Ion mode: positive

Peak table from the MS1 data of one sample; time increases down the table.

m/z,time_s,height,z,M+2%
676.675,978,8.2e1,-,-
633.611,978,7.8e1,-,-
587.531,978,5.5e1,-,-
457.336,978,2.3e1,-,-
589.541,978,8.2e1,-,-
656.602,978,7.8e1,-,-
698.646,978,4.5e1,-,-
149.937,978,1.8e1,-,-
757.725,978,1.5e1,-,-
536.526,979,1.1e2,-,-
512.527,979,7.8e1,-,-
601.542,979,5.8e1,-,-
141.001,979,4.3e1,-,-
573.506,979,3.8e1,-,-
290.210,979,1.4e1,-,-
540.542,979,9.7e1,-,-
496.492,979,7.2e1,-,-
661.629,979,6.9e1,-,-
569.590,979,6.4e1,-,-
539.539,979,5.2e1,-,-
572.528,979,5.1e1,-,-
480.444,979,4.2e1,-,-
605.576,980,9.0e1,-,-
747.772,980,1.8e1,-,-
565.546,980,8.4e1,-,-
498.507,980,5.4e1,-,-
614.553,981,7.6e1,-,-
672.633,981,6.8e1,-,-
541.558,981,4.6e1,-,-
602.553,981,1.0e2,-,-
638.645,981,1.0e2,-,-
637.646,981,8.7e1,-,-
666.675,981,7.9e1,-,-
653.662,981,5.4e1,-,-
146.985,981,4.4e1,-,-
103.957,981,2.9e1,-,-
658.634,982,8.5e1,-,-
688.659,982,7.9e1,-,-
558.511,982,5.5e1,-,-
497.470,982,3.3e1,-,-
